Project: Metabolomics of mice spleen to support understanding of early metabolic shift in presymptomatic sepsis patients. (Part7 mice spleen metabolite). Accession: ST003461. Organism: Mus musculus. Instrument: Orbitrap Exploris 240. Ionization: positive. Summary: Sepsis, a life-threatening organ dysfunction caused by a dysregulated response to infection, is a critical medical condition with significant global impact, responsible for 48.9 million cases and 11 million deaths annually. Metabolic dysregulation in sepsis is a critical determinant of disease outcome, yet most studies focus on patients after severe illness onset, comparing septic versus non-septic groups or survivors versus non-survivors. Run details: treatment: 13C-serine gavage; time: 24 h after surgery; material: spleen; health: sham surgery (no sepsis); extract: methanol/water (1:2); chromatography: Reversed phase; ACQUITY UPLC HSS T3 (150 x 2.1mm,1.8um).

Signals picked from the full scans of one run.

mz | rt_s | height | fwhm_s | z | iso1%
564.797 | 382 | 2.7e5 | 3 | - | -
319.140 | 382 | 2.7e6 | 3 | - | -
414.872 | 382 | 7.9e5 | 3 | 3 | 63
657.430 | 382 | 7.6e5 | 3 | - | -
621.804 | 382 | 6.3e5 | 3 | 2 | 66
261.144 | 382 | 5.2e5 | 3 | - | -
478.314 | 382 | 4.9e5 | 3 | - | -
798.945 | 382 | 3.5e5 | 3 | - | -
650.315 | 383 | 2.8e6 | 3 | 2 | 71
333.156 | 383 | 2.4e6 | 3 | 1 | 14
188.152 | 383 | 1.8e6 | 3 | - | -
261.127 | 383 | 1.2e6 | 5 | 1 | 14
433.879 | 383 | 1.1e6 | 3 | 3 | 79
287.137 | 383 | 1.1e6 | 3 | - | -
272.186 | 383 | 1.1e6 | 2 | - | -
483.293 | 383 | 1.1e6 | 3 | - | -
262.119 | 383 | 9.0e5 | 3 | - | -
723.732 | 383 | 8.1e5 | 3 | 3 | 119
235.111 | 383 | 7.5e5 | 3 | - | -
400.255 | 383 | 7.2e5 | 3 | - | -
684.876 | 383 | 6.6e5 | 3 | 2 | 42
253.164 | 383 | 5.1e5 | 3 | - | -
552.298 | 383 | 4.9e5 | 3 | 2 | 76
684.625 | 383 | 4.0e5 | 4 | 2 | 122
373.245 | 383 | 3.8e5 | 3 | - | -
402.214 | 383 | 3.7e5 | 2 | - | -
596.791 | 383 | 3.1e5 | 3 | - | -
748.128 | 383 | 3.1e5 | 3 | 3 | 151
582.775 | 384 | 1.5e6 | 3 | 2 | 72
601.570 | 384 | 1.1e6 | 3 | 2 | 44
757.381 | 384 | 1.0e6 | 3 | 2 | 89
384.549 | 384 | 7.2e5 | 3 | - | -
366.202 | 384 | 5.9e5 | 6 | - | -
348.195 | 384 | 4.7e5 | 3 | - | -
530.817 | 384 | 4.3e5 | 3 | - | -
577.279 | 384 | 3.7e5 | 3 | - | -
548.301 | 384 | 2.8e5 | 3 | - | -
484.349 | 384 | 2.8e5 | 3 | - | -
465.283 | 384 | 2.7e5 | 3 | - | -
720.638 | 384 | 2.4e6 | 3 | 2 | 128
439.266 | 384 | 1.3e6 | 3 | - | -
583.351 | 384 | 1.3e6 | 3 | 3 | 86
121.065 | 384 | 1.2e6 | 3 | - | -
458.309 | 384 | 1.0e6 | 3 | - | -
801.423 | 384 | 9.0e5 | 3 | 3 | 117
601.821 | 384 | 7.2e5 | 3 | - | -
960.515 | 384 | 7.0e5 | 2 | 3 | 133
471.301 | 384 | 5.2e5 | 3 | - | -
317.111 | 384 | 4.7e5 | 3 | - | -
796.881 | 384 | 3.7e5 | 3 | - | -
544.296 | 384 | 3.1e5 | 3 | - | -
756.417 | 384 | 2.7e5 | 3 | - | -
726.134 | 384 | 2.6e5 | 5 | 2 | 114
711.873 | 385 | 2.7e6 | 3 | 2 | 83
413.761 | 385 | 2.1e6 | 3 | 2 | 52
202.084 | 385 | 1.9e6 | 3 | - | -
149.074 | 385 | 1.2e6 | 3 | - | -
301.119 | 385 | 1.1e6 | 3 | - | -
264.146 | 385 | 9.4e5 | 3 | - | -
279.137 | 385 | 9.2e5 | 2 | - | -
131.049 | 385 | 8.3e5 | 3 | - | -
576.913 | 385 | 5.5e5 | 3 | - | -
425.276 | 385 | 4.0e5 | 5 | - | -
576.712 | 385 | 3.9e5 | 3 | - | -
346.234 | 385 | 3.8e5 | 3 | - | -
481.212 | 385 | 3.7e5 | 5 | - | -
503.193 | 385 | 3.3e5 | 4 | - | -
306.145 | 386 | 2.5e6 | 4 | 1 | 16
393.211 | 386 | 1.8e6 | 3 | - | -
412.259 | 386 | 1.3e6 | 3 | 3 | 62
402.233 | 386 | 8.4e5 | 3 | - | -
326.208 | 386 | 5.2e5 | 4 | - | -
727.090 | 386 | 3.2e5 | 3 | - | -
265.138 | 386 | 3.2e5 | 3 | - | -
594.022 | 386 | 9.7e5 | 3 | 3 | 100
393.250 | 386 | 8.1e5 | 3 | - | -
635.834 | 386 | 7.6e5 | 3 | 2 | 60
347.171 | 386 | 6.9e5 | 3 | - | -
390.740 | 386 | 6.8e5 | 3 | - | -
635.583 | 386 | 6.2e5 | 3 | 2 | 125
318.203 | 386 | 5.4e5 | 3 | - | -
369.153 | 386 | 3.8e5 | 2 | - | -
847.109 | 386 | 3.0e5 | 3 | - | -
778.937 | 387 | 2.7e6 | 3 | 2 | 82
85.328 | 387 | 2.7e6 | 2 | - | -
530.273 | 387 | 2.3e6 | 3 | 3 | 68
85.384 | 387 | 2.2e6 | 2 | - | -
303.131 | 387 | 2.0e6 | 2 | - | -
519.627 | 387 | 1.8e6 | 3 | 3 | 103
317.147 | 387 | 1.7e6 | 3 | - | -
794.906 | 387 | 1.7e6 | 3 | 2 | 61
763.398 | 387 | 1.7e6 | 2 | 1 | 40
555.362 | 387 | 8.7e5 | 3 | - | -
877.205 | 387 | 6.0e5 | 3 | - | -
876.954 | 387 | 6.0e5 | 3 | 2 | 86
514.731 | 387 | 5.3e5 | 3 | - | -
410.263 | 387 | 5.2e5 | 3 | - | -
85.327 | 387 | 3.8e5 | 3 | - | -
705.391 | 387 | 3.3e5 | 3 | - | -
383.229 | 387 | 3.3e5 | 4 | - | -
328.127 | 387 | 3.0e5 | 3 | - | -
444.318 | 387 | 3.0e5 | 6 | - | -
234.134 | 388 | 1.9e6 | 3 | - | -
421.256 | 388 | 1.3e6 | 3 | - | -
334.140 | 388 | 1.0e6 | 3 | - | -
724.643 | 388 | 9.4e5 | 3 | - | -
724.394 | 388 | 8.8e5 | 5 | - | -
596.584 | 388 | 6.8e5 | 2 | - | -
596.834 | 388 | 6.5e5 | 3 | - | -
491.240 | 388 | 6.0e5 | 3 | 3 | 95
609.337 | 388 | 5.7e5 | 4 | 2 | 78
332.218 | 388 | 5.7e5 | 3 | - | -
724.142 | 388 | 5.4e5 | 3 | - | -
470.297 | 388 | 4.5e5 | 3 | - | -
494.259 | 388 | 4.2e5 | 3 | - | -
583.377 | 388 | 3.8e5 | 6 | 2 | 106
336.192 | 388 | 3.6e5 | 2 | - | -
647.365 | 388 | 2.7e5 | 5 | - | -
316.223 | 388 | 1.2e6 | 3 | - | -
600.824 | 388 | 1.1e6 | 4 | 2 | 90
467.562 | 388 | 9.5e5 | 3 | 3 | 65
650.308 | 388 | 9.3e5 | 3 | - | -
267.168 | 388 | 6.8e5 | 3 | - | -
818.788 | 388 | 5.8e5 | 3 | - | -
71.036 | 388 | 5.4e5 | 2 | - | -
472.324 | 388 | 4.9e5 | 3 | - | -
701.340 | 388 | 4.8e5 | 3 | - | -
429.234 | 388 | 4.0e5 | 3 | - | -
590.313 | 388 | 3.2e5 | 6 | 3 | 118
647.115 | 388 | 2.7e5 | 5 | - | -
536.307 | 388 | 2.7e5 | 4 | - | -
314.090 | 389 | 2.2e6 | 3 | 1 | 16
159.092 | 389 | 1.2e6 | 3 | - | -
573.817 | 389 | 9.2e5 | 3 | 2 | 60
504.795 | 389 | 7.6e5 | 3 | 2 | 57
249.127 | 389 | 6.8e5 | 3 | - | -
117.070 | 389 | 6.3e5 | 4 | - | -
819.457 | 389 | 5.9e5 | 3 | - | -
733.410 | 389 | 5.4e5 | 3 | - | -
612.319 | 389 | 4.6e5 | 3 | - | -
170.060 | 389 | 4.4e5 | 3 | - | -
555.309 | 389 | 4.2e5 | 3 | 2 | 59
440.250 | 389 | 3.5e5 | 3 | - | -
547.329 | 389 | 3.3e5 | 3 | 3 | 100
489.274 | 389 | 3.3e5 | 3 | - | -
688.882 | 389 | 2.9e5 | 2 | - | -
609.307 | 390 | 2.2e6 | 3 | 1 | 39
356.161 | 390 | 1.8e6 | 3 | 1 | 17
538.269 | 390 | 1.7e6 | 3 | - | -
185.128 | 390 | 1.4e6 | 3 | - | -
597.882 | 390 | 1.4e6 | 2 | 2 | 63
581.786 | 390 | 6.6e5 | 3 | 2 | 80
150.058 | 390 | 4.9e5 | 3 | - | -
748.134 | 390 | 3.7e5 | 3 | - | -
513.339 | 390 | 3.5e5 | 3 | - | -
685.716 | 390 | 3.3e5 | 3 | - | -
848.810 | 390 | 3.1e5 | 3 | - | -
205.083 | 390 | 3.0e5 | 5 | - | -
227.175 | 390 | 2.6e6 | 3 | 1 | 12
458.309 | 390 | 2.0e6 | 3 | - | -
373.281 | 390 | 1.9e6 | 3 | - | -
657.323 | 390 | 9.2e5 | 3 | 2 | 87
421.212 | 390 | 8.5e5 | 3 | - | -
316.127 | 390 | 8.0e5 | 3 | - | -
104.053 | 390 | 7.5e5 | 3 | - | -
776.102 | 390 | 6.8e5 | 3 | - | -
429.271 | 390 | 5.9e5 | 3 | - | -
545.771 | 390 | 4.9e5 | 4 | 2 | 54
776.772 | 390 | 4.6e5 | 3 | - | -
559.671 | 390 | 4.5e5 | 3 | - | -
393.693 | 390 | 3.7e5 | 4 | - | -
350.171 | 390 | 3.1e5 | 5 | - | -
747.885 | 390 | 3.0e5 | 3 | - | -
430.243 | 390 | 2.8e5 | 4 | - | -
320.124 | 391 | 1.4e6 | 3 | - | -
792.900 | 391 | 1.1e6 | 3 | 2 | 78
674.404 | 391 | 8.4e5 | 3 | 2 | 78
438.551 | 391 | 8.2e5 | 3 | 3 | 117
288.192 | 391 | 7.2e5 | 3 | - | -
646.034 | 391 | 6.6e5 | 3 | 3 | 113
527.290 | 391 | 5.8e5 | 3 | - | -
617.847 | 391 | 5.3e5 | 3 | 2 | 102
449.938 | 391 | 3.1e5 | 3 | - | -
533.348 | 392 | 2.2e6 | 3 | 2 | 70
309.145 | 392 | 1.9e6 | 3 | - | -
166.086 | 392 | 1.7e6 | 3 | - | -
72.081 | 392 | 1.4e6 | 5 | - | -
409.242 | 392 | 9.2e5 | 3 | - | -
618.098 | 392 | 7.1e5 | 3 | 2 | 55
446.260 | 392 | 6.5e5 | 3 | 1 | 23
823.459 | 392 | 6.3e5 | 3 | 3 | 112
174.149 | 392 | 5.7e5 | 3 | - | -
887.460 | 392 | 4.9e5 | 3 | 3 | 119
355.901 | 392 | 4.7e5 | 3 | 3 | 70
528.482 | 392 | 4.5e5 | 3 | - | -
424.753 | 392 | 4.0e5 | 3 | - | -
626.811 | 392 | 3.4e5 | 4 | 2 | 111
473.201 | 392 | 3.2e5 | 5 | - | -
642.833 | 392 | 2.5e6 | 3 | - | -
613.826 | 392 | 2.2e6 | 3 | 2 | 100
451.219 | 392 | 2.2e6 | 7 | 1 | 30
771.169 | 392 | 2.2e6 | 3 | - | -
770.918 | 392 | 1.9e6 | 3 | 2 | 62
642.583 | 392 | 1.9e6 | 3 | 2 | 96
818.098 | 392 | 1.5e6 | 3 | 3 | 120
770.668 | 392 | 1.2e6 | 4 | - | -
643.335 | 392 | 9.5e5 | 3 | - | -
856.440 | 392 | 9.1e5 | 3 | 3 | 131
693.872 | 392 | 8.8e5 | 3 | 2 | 88
449.240 | 392 | 8.6e5 | 3 | - | -
666.097 | 392 | 7.4e5 | 3 | 3 | 64
695.104 | 392 | 6.2e5 | 3 | - | -
487.289 | 392 | 5.4e5 | 4 | 2 | 62
673.830 | 392 | 4.9e5 | 3 | 2 | 96
617.137 | 392 | 4.9e5 | 3 | - | -
665.846 | 392 | 4.9e5 | 3 | 1 | 37
694.851 | 392 | 4.8e5 | 2 | - | -
528.683 | 392 | 4.8e5 | 3 | - | -
616.936 | 392 | 4.7e5 | 3 | - | -
73.401 | 392 | 4.4e5 | 3 | - | -
702.838 | 392 | 4.3e5 | 3 | - | -
416.250 | 392 | 3.8e5 | 3 | - | -
694.602 | 392 | 3.7e5 | 3 | - | -
73.429 | 392 | 3.6e5 | 3 | - | -
616.736 | 392 | 3.3e5 | 3 | - | -
73.373 | 392 | 3.2e5 | 3 | - | -
438.233 | 392 | 2.8e5 | 3 | - | -
457.245 | 392 | 2.7e5 | 4 | - | -
631.717 | 393 | 1.3e6 | 3 | 3 | 106
285.205 | 393 | 1.2e6 | 3 | - | -
569.402 | 393 | 1.0e6 | 3 | - | -
256.166 | 393 | 7.5e5 | 3 | - | -
334.732 | 393 | 5.6e5 | 3 | - | -
485.251 | 393 | 4.6e5 | 3 | - | -
471.222 | 393 | 4.3e5 | 3 | - | -
381.724 | 393 | 4.3e5 | 3 | - | -
870.818 | 393 | 3.7e5 | 3 | 3 | 81
375.702 | 393 | 3.3e5 | 3 | - | -
320.161 | 394 | 1.3e6 | 3 | - | -
164.074 | 394 | 1.1e6 | 3 | - | -
285.124 | 394 | 1.1e6 | 3 | - | -
503.325 | 394 | 6.3e5 | 3 | - | -
345.213 | 394 | 5.8e5 | 5 | - | -
435.211 | 394 | 5.5e5 | 3 | - | -
362.207 | 394 | 5.2e5 | 3 | - | -
252.166 | 394 | 4.9e5 | 3 | - | -
86.107 | 394 | 4.7e5 | 3 | - | -
490.940 | 394 | 4.6e5 | 2 | - | -
580.628 | 394 | 3.6e5 | 3 | - | -
427.255 | 394 | 3.5e5 | 4 | - | -
735.908 | 394 | 3.5e5 | 3 | - | -
603.799 | 394 | 2.7e5 | 3 | - | -
132.102 | 394 | 2.9e6 | 3 | - | -
651.917 | 394 | 2.5e6 | 3 | 2 | 78
253.152 | 394 | 2.5e6 | 3 | - | -
434.947 | 394 | 2.1e6 | 3 | 3 | 75
332.218 | 394 | 2.0e6 | 3 | - | -
364.187 | 394 | 1.3e6 | 15 | 1 | 20
461.333 | 394 | 1.2e6 | 2 | - | -
326.148 | 394 | 6.1e5 | 3 | - | -
354.200 | 394 | 4.6e5 | 3 | - | -
786.447 | 394 | 2.8e5 | 3 | - | -
120.081 | 395 | 1.9e6 | 3 | - | -
327.138 | 395 | 6.0e5 | 3 | - | -
351.132 | 395 | 5.0e5 | 3 | - | -
357.243 | 395 | 4.8e5 | 3 | - | -
201.123 | 395 | 4.7e5 | 5 | - | -
433.243 | 395 | 3.7e5 | 3 | - | -
479.250 | 395 | 3.5e5 | 5 | - | -
469.602 | 396 | 2.6e6 | 3 | 3 | 71
727.423 | 396 | 1.7e6 | 3 | 2 | 70
495.318 | 396 | 1.6e6 | 3 | - | -
130.086 | 396 | 1.1e6 | 3 | - | -
475.349 | 396 | 9.8e5 | 3 | - | -
295.165 | 396 | 8.8e5 | 3 | - | -
542.798 | 396 | 4.6e5 | 3 | - | -
567.319 | 396 | 4.1e5 | 3 | - | -
576.397 | 396 | 4.0e5 | 3 | - | -
774.673 | 396 | 3.4e5 | 3 | - | -
472.324 | 396 | 3.1e5 | 3 | - | -
582.379 | 396 | 2.9e5 | 3 | - | -
419.229 | 396 | 2.7e5 | 9 | - | -
644.909 | 396 | 2.8e6 | 3 | 2 | 80
415.219 | 396 | 2.2e6 | 3 | 1 | 22
430.275 | 396 | 2.1e6 | 3 | 3 | 65
458.309 | 396 | 1.4e6 | 3 | - | -
336.192 | 396 | 1.3e6 | 3 | - | -
699.417 | 396 | 1.3e6 | 3 | 2 | 78
331.989 | 396 | 1.1e6 | 3 | 3 | 66
511.346 | 396 | 1.1e6 | 2 | - | -
655.396 | 396 | 1.1e6 | 3 | 3 | 138
288.192 | 396 | 1.1e6 | 3 | - | -
492.814 | 396 | 9.9e5 | 3 | - | -
302.207 | 396 | 8.9e5 | 3 | - | -
384.190 | 396 | 8.6e5 | 3 | - | -
489.274 | 396 | 7.9e5 | 3 | - | -
592.837 | 396 | 7.8e5 | 3 | 2 | 63
134.081 | 396 | 6.8e5 | 3 | - | -
490.286 | 396 | 6.7e5 | 3 | - | -
498.340 | 396 | 5.6e5 | 3 | - | -
466.614 | 396 | 5.5e5 | 3 | 3 | 97
637.813 | 396 | 5.1e5 | 4 | 2 | 85
470.333 | 396 | 4.5e5 | 3 | - | -
497.479 | 396 | 4.4e5 | 3 | 2 | 69
310.174 | 396 | 4.0e5 | 7 | - | -
491.798 | 396 | 3.6e5 | 3 | - | -
636.033 | 396 | 3.4e5 | 3 | - | -
69.648 | 396 | 3.3e5 | 3 | - | -
486.340 | 396 | 3.2e5 | 3 | - | -
569.329 | 396 | 3.1e5 | 3 | - | -
650.706 | 396 | 3.1e5 | 3 | 3 | 160
187.108 | 396 | 2.9e5 | 4 | - | -
296.158 | 397 | 2.7e6 | 3 | - | -
256.166 | 397 | 2.5e6 | 3 | - | -
418.217 | 397 | 2.4e6 | 4 | 3 | 81
257.150 | 397 | 2.1e6 | 3 | - | -
385.245 | 397 | 2.1e6 | 3 | 1 | 21
630.805 | 397 | 1.8e6 | 3 | 2 | 72
646.773 | 397 | 1.1e6 | 5 | 2 | 67
642.351 | 397 | 1.0e6 | 3 | - | -
642.100 | 397 | 7.4e5 | 3 | - | -
405.215 | 397 | 6.0e5 | 5 | - | -
358.174 | 397 | 5.2e5 | 3 | - | -
855.798 | 397 | 3.9e5 | 3 | - | -
495.767 | 397 | 3.7e5 | 3 | - | -
68.980 | 397 | 3.3e5 | 3 | - | -
395.263 | 397 | 3.3e5 | 3 | - | -
225.160 | 397 | 3.2e5 | 3 | - | -
199.180 | 397 | 2.9e5 | 9 | - | -
454.766 | 397 | 2.7e5 | 3 | - | -
255.132 | 398 | 2.8e6 | 3 | - | -
338.205 | 398 | 1.2e6 | 3 | - | -
407.228 | 398 | 8.8e5 | 3 | 1 | 22
399.260 | 398 | 7.1e5 | 5 | - | -
588.793 | 398 | 3.7e5 | 3 | 2 | 59
187.096 | 398 | 3.7e5 | 3 | - | -
657.764 | 398 | 3.6e5 | 3 | 2 | 65
646.270 | 398 | 3.3e5 | 4 | - | -
688.135 | 398 | 7.0e5 | 3 | - | -
429.211 | 398 | 5.6e5 | 3 | - | -
446.276 | 398 | 5.0e5 | 3 | - | -
397.748 | 398 | 4.6e5 | 3 | - | -
382.710 | 398 | 3.7e5 | 4 | - | -
781.454 | 398 | 3.2e5 | 3 | 3 | 124
392.218 | 399 | 2.0e6 | 5 | 1 | 24
690.289 | 399 | 1.9e6 | 3 | 2 | 77
447.227 | 399 | 1.8e6 | 3 | 3 | 73
73.760 | 399 | 1.8e6 | 3 | - | -
676.388 | 399 | 1.5e6 | 3 | 2 | 88
681.328 | 399 | 9.6e5 | 3 | 2 | 63
413.276 | 399 | 7.9e5 | 3 | - | -
668.874 | 399 | 6.6e5 | 3 | 2 | 99
687.884 | 399 | 6.6e5 | 3 | - | -
689.786 | 399 | 6.4e5 | 3 | - | -
701.279 | 399 | 5.9e5 | 3 | 2 | 70
685.312 | 399 | 5.6e5 | 3 | 2 | 50
350.206 | 399 | 5.2e5 | 3 | - | -
74.538 | 399 | 4.9e5 | 3 | - | -
698.849 | 399 | 4.8e5 | 3 | 2 | 69
731.757 | 399 | 4.4e5 | 3 | 3 | 108
466.290 | 399 | 3.7e5 | 3 | - | -
697.297 | 399 | 3.3e5 | 3 | - | -
73.871 | 399 | 2.7e5 | 3 | - | -
631.844 | 400 | 2.2e6 | 3 | - | -
225.121 | 400 | 2.0e6 | 3 | - | -
631.594 | 400 | 1.9e6 | 3 | 2 | 81
277.118 | 400 | 1.5e6 | 3 | - | -
841.789 | 400 | 1.2e6 | 3 | 3 | 147
430.302 | 400 | 1.1e6 | 2 | - | -
382.245 | 400 | 9.1e5 | 6 | 1 | 16
443.249 | 400 | 7.2e5 | 3 | - | -
332.101 | 400 | 7.1e5 | 3 | - | -
171.113 | 400 | 6.7e5 | 3 | - | -
281.099 | 400 | 6.2e5 | 3 | - | -
486.292 | 400 | 5.3e5 | 3 | - | -
582.641 | 400 | 3.5e5 | 3 | - | -
642.874 | 400 | 3.1e5 | 3 | - | -
682.302 | 400 | 3.1e5 | 4 | 2 | 72
73.703 | 400 | 3.0e5 | 4 | - | -
185.165 | 400 | 2.9e5 | 5 | - | -
290.150 | 400 | 2.5e6 | 3 | - | -
213.160 | 400 | 2.4e6 | 3 | 1 | 12
375.202 | 400 | 1.0e6 | 3 | 1 | 20
143.118 | 400 | 8.4e5 | 5 | - | -
585.320 | 400 | 5.8e5 | 3 | - | -
243.134 | 400 | 5.7e5 | 3 | - | -
780.425 | 400 | 4.8e5 | 3 | - | -
207.057 | 400 | 4.2e5 | 3 | - | -
534.310 | 400 | 4.1e5 | 2 | - | -
918.473 | 401 | 2.3e6 | 3 | 3 | 142
956.816 | 401 | 1.6e6 | 3 | 3 | 163
814.179 | 401 | 1.4e6 | 2 | - | -
267.168 | 401 | 1.3e6 | 3 | - | -
813.930 | 401 | 1.2e6 | 3 | 2 | 56
261.144 | 401 | 1.1e6 | 3 | - | -
813.678 | 401 | 8.1e5 | 2 | 1 | 51
510.328 | 401 | 8.1e5 | 3 | - | -
539.324 | 401 | 5.5e5 | 2 | - | -
566.279 | 401 | 3.9e5 | 4 | - | -
521.816 | 401 | 3.7e5 | 3 | - | -
